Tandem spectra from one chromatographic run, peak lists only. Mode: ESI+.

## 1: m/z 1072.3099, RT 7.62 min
mass;norm. int.
221.084;1
223.062;1
266.998;1
281.051;3
297.082;1
341.018;4
355.070;13
371.102;13
415.036;1
429.091;9
445.122;8
503.110;4
519.141;2
577.130;1
663.453;1
664.461;1
665.464;1
1021.236;1
1037.275;10
1072.313;100

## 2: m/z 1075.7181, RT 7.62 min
mass;norm. int.
413.266;16
685.437;97
1075.715;100

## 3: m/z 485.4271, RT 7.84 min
mass;norm. int.
59.062;100

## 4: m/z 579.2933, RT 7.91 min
mass;norm. int.
301.140;100
579.291;16

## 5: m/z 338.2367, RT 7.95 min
mass;norm. int.
59.062;100
60.065;20
60.083;19
149.022;7
256.270;4
279.162;5
280.093;4
303.310;3
321.314;11

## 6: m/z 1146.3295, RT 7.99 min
mass;norm. int.
221.083;1
266.999;1
281.051;2
297.083;1
341.019;3
355.070;10
371.102;10
415.037;1
429.089;9
445.119;8
503.107;3
519.141;1
577.127;1
651.146;1
889.236;1
1095.256;1
1111.291;11
1146.331;100

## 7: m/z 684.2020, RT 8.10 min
mass;norm. int.
147.063;2
207.029;2
221.080;1
221.091;2
225.039;1
266.998;2
281.049;4
281.073;1
295.100;3
341.021;15
355.067;6
355.080;3
400.984;2
429.089;23
439.376;2
475.006;1
489.057;2
537.478;2
543.771;1
554.329;1
580.525;1
580.553;1
611.416;1
621.921;1
623.802;1
623.922;3
623.988;1
624.336;2
649.596;1
666.467;1
667.445;3
667.480;4
682.005;1
684.205;100

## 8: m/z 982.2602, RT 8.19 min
mass;norm. int.
266.995;2
281.051;3
297.080;2
341.021;4
355.070;13
371.100;14
429.088;6
445.120;9
503.104;2
519.132;3
982.260;100

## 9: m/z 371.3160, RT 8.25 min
mass;norm. int.
55.053;4
59.062;44
71.084;7
71.090;7
73.051;7
88.109;3
88.114;22
89.116;3
101.061;16
103.138;4
111.048;9
129.053;38
147.069;9
166.946;20
166.961;4
250.965;8
259.186;19
267.003;46
268.267;9
268.978;100
310.328;9
355.089;25
355.219;10
371.320;75

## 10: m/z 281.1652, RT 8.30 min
mass;norm. int.
121.028;3
122.032;4
149.023;55
150.026;82
151.028;100
205.086;4
206.089;7
207.091;18
281.166;24

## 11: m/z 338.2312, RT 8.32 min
mass;norm. int.
59.063;100
60.064;18
60.083;20
149.021;6
279.158;7
303.226;3
321.310;7

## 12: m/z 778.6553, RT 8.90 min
mass;norm. int.
221.047;15
237.043;4
461.299;6
473.332;21
491.342;5
579.539;5
713.581;4
725.606;6
743.624;90
760.658;5
761.624;8
761.655;6
778.660;100

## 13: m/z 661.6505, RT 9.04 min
mass;norm. int.
346.338;6
360.352;6
626.612;100
661.651;15

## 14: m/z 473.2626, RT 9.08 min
mass;norm. int.
59.062;8
88.113;7
301.146;8
385.008;3
394.899;3
413.269;100
414.256;4
414.275;10
415.272;11
473.265;49

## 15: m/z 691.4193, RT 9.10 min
mass;norm. int.
301.140;32
413.266;100
691.418;36

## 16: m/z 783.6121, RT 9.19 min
mass;norm. int.
393.298;5
413.269;3
639.618;1
640.625;4
641.630;6
641.654;5
680.605;4
681.614;12
682.628;38
763.610;3
783.609;100

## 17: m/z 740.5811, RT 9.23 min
mass;norm. int.
82.944;9
309.278;4
350.331;3
360.356;5
400.333;8
413.258;3
418.372;4
442.340;7
460.336;7
460.362;7
467.370;3
523.490;3
680.619;100
681.623;68
682.623;27
682.675;5
705.580;6
722.626;15
722.663;3
722.705;8
738.215;5

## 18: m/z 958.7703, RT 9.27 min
mass;norm. int.
301.141;25
680.621;100
958.776;46

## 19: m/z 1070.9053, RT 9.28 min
mass;norm. int.
413.265;88
680.619;100
1070.897;93

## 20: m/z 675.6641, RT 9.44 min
mass;norm. int.
360.352;13
640.629;100
658.644;3
675.668;16

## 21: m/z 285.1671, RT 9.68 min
mass;norm. int.
88.108;3
116.960;1
119.084;1
124.963;1
132.982;1
138.965;2
142.089;4
155.031;19
155.105;1
164.949;4
164.990;2
165.003;8
166.974;1
169.089;3
173.037;4
181.013;17
183.928;1
183.947;3
183.958;2
184.101;3
199.024;7
201.123;2
224.971;2
225.054;6
225.158;4
226.993;13
229.105;16
244.050;2
266.942;2
267.077;2
267.146;2
268.145;2
268.164;5
285.164;100

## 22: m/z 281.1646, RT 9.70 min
mass;norm. int.
121.029;4
122.031;4
123.032;3
149.023;55
150.026;80
151.028;100
206.089;8
207.091;21
281.165;27

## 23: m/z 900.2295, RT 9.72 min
mass;norm. int.
253.318;1
254.318;1
594.752;3
594.793;1
595.762;8
595.805;1
596.768;12
597.769;3
597.792;3
610.860;2
611.884;17
612.892;2
615.907;1
777.134;1
784.578;1
815.492;1
839.935;1
840.162;2
883.592;1
883.634;1
897.375;2
900.226;100

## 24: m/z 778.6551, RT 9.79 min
mass;norm. int.
193.016;4
221.047;16
237.043;4
461.294;6
473.332;23
489.323;3
491.339;5
713.580;3
725.614;10
743.626;96
760.648;4
761.637;16
778.663;100

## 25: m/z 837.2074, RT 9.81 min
mass;norm. int.
175.142;1
531.737;2
532.745;28
533.752;17
533.786;1
534.738;2
534.767;1
559.517;1
580.829;2
612.882;12
612.911;5
613.890;7
717.439;1
717.481;2
721.471;1
743.474;2
776.875;1
777.476;1
777.564;1
783.803;1
801.408;3
819.822;1
834.531;1
837.212;100

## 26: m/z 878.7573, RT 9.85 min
mass;norm. int.
207.033;2
221.086;2
223.065;2
248.986;1
267.003;5
281.050;10
282.048;3
297.083;6
341.017;11
342.027;2
355.073;26
356.060;2
356.074;4
371.101;25
372.105;7
429.092;13
430.085;4
445.114;13
446.123;1
503.098;5
818.445;3
818.540;1
818.572;1
818.766;1
818.805;2
818.858;1
843.680;3
860.708;3
878.755;100

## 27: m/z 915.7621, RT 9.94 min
mass;norm. int.
207.032;3
221.084;2
223.062;6
266.999;7
268.001;2
281.051;18
282.050;4
297.082;6
341.018;15
342.019;3
355.070;45
356.073;12
357.071;3
371.101;43
372.102;12
373.095;2
415.038;1
429.090;20
430.089;7
445.123;19
446.121;7
503.106;5
504.116;2
519.134;3
915.769;100

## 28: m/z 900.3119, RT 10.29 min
mass;norm. int.
594.840;2
595.851;22
596.856;20
597.862;7
598.866;1
610.874;1
611.879;12
612.888;8
613.892;3
900.314;100

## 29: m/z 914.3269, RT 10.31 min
mass;norm. int.
608.860;3
609.865;30
610.873;11
611.881;7
612.885;5
613.892;15
614.898;2
914.324;100

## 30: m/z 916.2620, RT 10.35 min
mass;norm. int.
610.873;11
611.880;100
612.886;93
613.892;40
614.896;4

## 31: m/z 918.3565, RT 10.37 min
mass;norm. int.
611.930;3
612.886;28
613.891;86
614.900;28
615.896;4
915.423;4
918.352;100

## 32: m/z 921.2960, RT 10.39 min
mass;norm. int.
611.881;1
612.883;1
613.893;4
614.896;13
615.900;20
616.902;19
617.906;1
632.851;1
633.859;1
918.368;1
921.307;100

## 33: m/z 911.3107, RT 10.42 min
mass;norm. int.
605.840;2
606.849;19
607.854;23
608.861;21
609.866;17
610.872;13
611.878;9
612.884;6
613.894;2
911.310;100

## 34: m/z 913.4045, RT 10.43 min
mass;norm. int.
607.854;10
608.862;87
609.868;100
610.874;86
611.880;62
612.886;38
613.891;17

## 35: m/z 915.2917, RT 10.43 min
mass;norm. int.
609.868;15
610.873;95
611.880;100
612.885;75
613.892;35
614.898;5
912.411;3

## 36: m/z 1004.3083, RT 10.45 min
mass;norm. int.
919.286;13
922.306;82
960.279;3
1004.302;100

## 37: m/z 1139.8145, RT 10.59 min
mass;norm. int.
221.084;1
223.061;1
267.003;2
281.053;4
282.050;1
283.048;1
298.084;1
299.088;1
341.020;4
342.025;1
343.012;2
355.071;12
356.069;5
357.064;3
357.080;1
358.074;2
369.118;1
371.102;13
372.100;5
373.102;5
374.105;2
429.088;7
430.094;4
431.090;3
445.121;6
446.121;4
447.115;3
448.127;2
503.103;1
504.129;1
505.104;2
881.754;2
1061.775;2
1080.024;1
1104.855;1
1139.824;100

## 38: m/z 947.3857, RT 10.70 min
mass;norm. int.
609.878;5
610.876;9
611.878;7
612.878;3
612.901;5
613.879;3
613.900;1
642.924;26
642.961;3
643.937;20
644.898;2
644.947;20
783.138;1
815.063;1
885.855;2
887.164;3
887.378;1
887.515;2
887.580;3
887.633;5
887.744;1
929.792;5
930.756;1
947.381;100

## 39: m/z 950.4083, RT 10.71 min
mass;norm. int.
613.852;1
613.891;15
614.890;2
644.949;3
645.947;33
646.927;2
672.588;1
950.409;100

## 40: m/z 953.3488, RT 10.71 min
mass;norm. int.
355.077;1
371.089;1
594.266;4
615.905;1
621.301;4
622.303;7
622.339;1
648.962;5
846.551;30
849.255;2
864.565;2
876.589;13
888.644;2
893.612;1
906.592;1
906.642;10
906.668;2
906.701;3
953.349;100

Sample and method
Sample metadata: material: lipid standards; run type: standard; method: reversed-phase LC-MS QTOF positive mode
Dataset: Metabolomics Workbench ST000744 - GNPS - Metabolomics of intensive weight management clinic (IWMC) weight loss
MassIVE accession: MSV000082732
